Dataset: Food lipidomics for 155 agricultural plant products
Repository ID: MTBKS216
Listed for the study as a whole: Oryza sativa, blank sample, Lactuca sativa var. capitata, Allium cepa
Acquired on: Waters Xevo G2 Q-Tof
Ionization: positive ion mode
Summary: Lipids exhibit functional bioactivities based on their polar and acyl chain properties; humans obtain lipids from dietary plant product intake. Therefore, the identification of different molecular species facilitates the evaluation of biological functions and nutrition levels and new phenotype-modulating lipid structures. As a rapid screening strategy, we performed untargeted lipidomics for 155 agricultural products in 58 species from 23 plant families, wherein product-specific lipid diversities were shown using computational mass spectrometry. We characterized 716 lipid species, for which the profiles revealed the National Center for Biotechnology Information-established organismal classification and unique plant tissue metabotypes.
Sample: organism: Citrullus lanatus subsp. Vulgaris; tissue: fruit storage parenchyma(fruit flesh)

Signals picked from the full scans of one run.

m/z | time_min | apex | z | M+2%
138.076 | 0.92 | 3.4e2 | - | -
149.935 | 0.93 | 1.1e3 | - | -
170.129 | 0.93 | 1.1e3 | - | -
144.984 | 0.93 | 4.9e2 | - | -
209.190 | 0.93 | 3.7e2 | - | -
153.129 | 0.93 | 6.8e2 | - | -
230.253 | 0.93 | 3.7e2 | - | -
227.164 | 0.94 | 3.1e2 | - | -
190.959 | 0.94 | 7.7e2 | - | -
244.263 | 0.94 | 3.9e2 | - | -
188.959 | 0.95 | 8.6e2 | - | -
241.214 | 0.95 | 4.1e2 | - | -
149.022 | 0.95 | 4.0e2 | - | -
215.019 | 0.96 | 3.1e2 | - | -
391.291 | 0.96 | 3.0e2 | - | -
207.161 | 0.96 | 3.2e2 | - | -
138.071 | 0.97 | 6.4e2 | - | -
197.005 | 0.98 | 8.5e2 | - | -
171.144 | 0.98 | 5.4e2 | - | -
155.975 | 0.98 | 6.3e2 | - | -
147.933 | 0.99 | 1.1e3 | - | -
169.134 | 0.99 | 8.7e2 | - | -
182.987 | 0.99 | 5.8e2 | - | -
153.126 | 0.99 | 3.0e2 | - | -
209.186 | 0.99 | 2.9e2 | - | -
199.166 | 0.99 | 5.8e2 | - | -
182.983 | 0.99 | 4.2e2 | - | -
294.205 | 1.00 | 9.5e2 | - | -
129.102 | 1.00 | 5.4e2 | - | -
171.134 | 1.00 | 3.8e2 | - | -
185.157 | 1.00 | 3.1e2 | - | -
213.187 | 1.00 | 4.2e2 | - | -
169.137 | 1.01 | 3.6e2 | - | -
156.106 | 1.01 | 3.1e2 | - | -
304.288 | 1.01 | 3.5e2 | - | -
190.961 | 1.02 | 8.2e2 | - | -
149.931 | 1.02 | 7.8e2 | - | -
171.149 | 1.05 | 1.1e3 | - | -
182.980 | 1.06 | 5.5e2 | - | -
227.202 | 1.06 | 3.1e2 | - | -
183.135 | 1.06 | 3.0e2 | - | -
183.151 | 1.06 | 3.0e2 | - | -
169.134 | 1.07 | 6.6e2 | - | -
197.003 | 1.07 | 9.5e2 | - | -
207.172 | 1.07 | 5.0e2 | - | -
301.217 | 1.07 | 3.8e2 | - | -
169.127 | 1.08 | 6.0e2 | - | -
170.127 | 1.08 | 9.9e2 | - | -
196.998 | 1.08 | 9.5e2 | - | -
144.985 | 1.09 | 5.6e2 | - | -
199.172 | 1.10 | 3.6e2 | - | -
301.217 | 1.10 | 3.0e2 | - | -
149.930 | 1.10 | 8.9e2 | - | -
227.199 | 1.11 | 3.1e2 | - | -
188.956 | 1.12 | 8.9e2 | - | -
149.023 | 1.12 | 4.4e2 | - | -
391.282 | 1.12 | 3.9e2 | - | -
288.246 | 1.12 | 3.8e2 | - | -
207.174 | 1.13 | 4.5e2 | - | -
199.167 | 1.13 | 7.4e2 | - | -
144.981 | 1.13 | 6.2e2 | - | -
169.128 | 1.14 | 4.6e2 | - | -
171.147 | 1.16 | 9.1e2 | - | -
188.959 | 1.16 | 8.9e2 | - | -
277.216 | 1.17 | 6.6e2 | - | -
182.981 | 1.18 | 3.0e2 | - | -
241.218 | 1.18 | 6.1e2 | - | -
199.169 | 1.18 | 5.3e2 | - | -
301.215 | 1.19 | 2.9e2 | - | -
190.957 | 1.19 | 9.6e2 | - | -
316.319 | 1.19 | 5.3e2 | - | -
628.480 | 1.19 | 4.9e2 | - | -
183.149 | 1.19 | 2.9e2 | - | -
129.104 | 1.19 | 3.0e2 | - | -
207.160 | 1.20 | 3.4e2 | - | -
219.178 | 1.21 | 5.1e2 | - | -
196.999 | 1.22 | 8.2e2 | - | -
155.974 | 1.22 | 4.7e2 | - | -
183.144 | 1.22 | 3.7e2 | - | -
181.158 | 1.22 | 4.3e2 | - | -
227.206 | 1.22 | 3.1e2 | - | -
275.204 | 1.23 | 3.9e2 | - | -
217.110 | 1.23 | 3.6e2 | - | -
169.133 | 1.24 | 5.8e2 | - | -
144.983 | 1.25 | 4.7e2 | - | -
170.127 | 1.25 | 5.5e2 | - | -
171.150 | 1.26 | 8.5e2 | - | -
197.001 | 1.26 | 7.7e2 | - | -
158.154 | 1.26 | 3.0e2 | - | -
182.981 | 1.27 | 4.9e2 | - | -
155.972 | 1.27 | 4.0e2 | - | -
128.106 | 1.27 | 3.7e2 | - | -
177.048 | 1.27 | 3.2e2 | - | -
316.319 | 1.27 | 6.2e2 | - | -
207.157 | 1.28 | 3.9e2 | - | -
209.083 | 1.29 | 8.0e2 | - | -
190.956 | 1.29 | 1.1e3 | - | -
197.004 | 1.29 | 7.8e2 | - | -
196.992 | 1.29 | 4.5e2 | - | -
196.999 | 1.29 | 8.3e2 | - | -
114.091 | 1.30 | 3.1e2 | - | -
209.079 | 1.30 | 9.8e2 | - | -
241.215 | 1.30 | 3.7e2 | - | -
191.069 | 1.31 | 7.8e2 | - | -
277.215 | 1.31 | 2.9e2 | - | -
167.029 | 1.32 | 3.4e2 | - | -
258.114 | 1.32 | 3.1e2 | - | -
318.139 | 1.32 | 3.5e2 | - | -
281.167 | 1.32 | 3.3e2 | - | -
147.933 | 1.33 | 8.7e2 | - | -
169.127 | 1.34 | 3.7e2 | - | -
150.025 | 1.34 | 5.2e2 | - | -
146.980 | 1.35 | 3.7e2 | - | -
182.984 | 1.35 | 8.0e2 | - | -
316.289 | 1.35 | 5.4e2 | - | -
144.983 | 1.35 | 4.2e2 | - | -
197.040 | 1.35 | 3.9e2 | - | -
213.182 | 1.35 | 3.6e2 | - | -
151.118 | 1.36 | 4.3e2 | - | -
171.131 | 1.36 | 4.7e2 | - | -
155.970 | 1.36 | 4.0e2 | - | -
144.980 | 1.37 | 3.6e2 | - | -
199.172 | 1.37 | 7.2e2 | - | -
198.099 | 1.38 | 4.9e2 | - | -
207.159 | 1.38 | 3.5e2 | - | -
149.931 | 1.38 | 8.3e2 | - | -
628.464 | 1.38 | 3.0e2 | - | -
316.317 | 1.39 | 6.6e2 | - | -
128.105 | 1.39 | 3.8e2 | - | -
147.929 | 1.39 | 8.9e2 | - | -
258.283 | 1.40 | 3.4e2 | - | -
199.168 | 1.41 | 5.7e2 | - | -
170.133 | 1.42 | 6.8e2 | - | -
518.323 | 1.42 | 6.7e2 | - | -
139.119 | 1.42 | 3.8e2 | - | -
316.318 | 1.43 | 6.9e2 | - | -
149.934 | 1.43 | 9.1e2 | - | -
155.114 | 1.43 | 5.2e2 | - | -
391.289 | 1.43 | 4.0e2 | - | -
172.956 | 1.43 | 3.6e2 | - | -
190.957 | 1.43 | 1.0e3 | - | -
213.188 | 1.44 | 4.7e2 | - | -
182.984 | 1.44 | 3.7e2 | - | -
213.181 | 1.45 | 3.5e2 | - | -
129.102 | 1.45 | 3.0e2 | - | -
227.201 | 1.46 | 3.8e2 | - | -
335.261 | 1.46 | 3.5e2 | - | -
279.235 | 1.47 | 5.1e2 | - | -
183.149 | 1.48 | 3.1e2 | - | -
169.131 | 1.49 | 7.0e2 | - | -
213.186 | 1.49 | 3.6e2 | - | -
197.002 | 1.49 | 9.5e2 | - | -
335.250 | 1.49 | 4.4e2 | - | -
144.983 | 1.49 | 3.1e2 | - | -
153.127 | 1.49 | 3.1e2 | - | -
353.261 | 1.50 | 9.7e2 | - | -
227.201 | 1.50 | 4.2e2 | - | -
170.125 | 1.50 | 7.2e2 | - | -
129.102 | 1.50 | 3.2e2 | - | -
279.228 | 1.51 | 8.5e2 | - | -
280.220 | 1.51 | 4.0e2 | - | -
518.320 | 1.51 | 3.7e2 | - | -
144.980 | 1.51 | 3.5e2 | - | -
188.960 | 1.51 | 6.6e2 | - | -
277.216 | 1.52 | 7.4e2 | - | -
149.934 | 1.52 | 7.1e2 | - | -
170.129 | 1.53 | 8.1e2 | - | -
182.984 | 1.53 | 4.9e2 | - | -
151.123 | 1.53 | 3.1e2 | - | -
532.360 | 1.53 | 5.5e2 | - | -
170.133 | 1.53 | 5.3e2 | - | -
185.152 | 1.53 | 3.3e2 | - | -
318.302 | 1.55 | 6.4e2 | - | -
169.134 | 1.55 | 6.0e2 | - | -
227.194 | 1.55 | 4.8e2 | - | -
172.953 | 1.55 | 4.0e2 | - | -
295.231 | 1.56 | 7.7e2 | - | -
149.016 | 1.56 | 5.0e2 | - | -
188.956 | 1.57 | 1.1e3 | - | -
199.171 | 1.58 | 8.9e2 | - | -
251.178 | 1.58 | 4.3e2 | - | -
190.960 | 1.58 | 9.3e2 | - | -
295.219 | 1.58 | 6.4e2 | - | -
148.086 | 1.58 | 3.8e2 | - | -
199.166 | 1.59 | 4.8e2 | - | -
213.179 | 1.59 | 4.1e2 | - | -
207.153 | 1.59 | 3.5e2 | - | -
213.183 | 1.60 | 3.4e2 | - | -
170.127 | 1.60 | 8.4e2 | - | -
183.152 | 1.61 | 5.5e2 | - | -
181.088 | 1.61 | 3.2e2 | - | -
171.149 | 1.62 | 9.1e2 | - | -
197.003 | 1.62 | 7.2e2 | - | -
114.090 | 1.62 | 4.0e2 | - | -
195.129 | 1.62 | 4.1e2 | - | -
139.120 | 1.62 | 3.2e2 | - | -
144.983 | 1.62 | 4.7e2 | - | -
284.329 | 1.63 | 6.2e2 | 1 | -
521.341 | 1.63 | 3.6e2 | - | -
227.200 | 1.63 | 3.4e2 | - | -
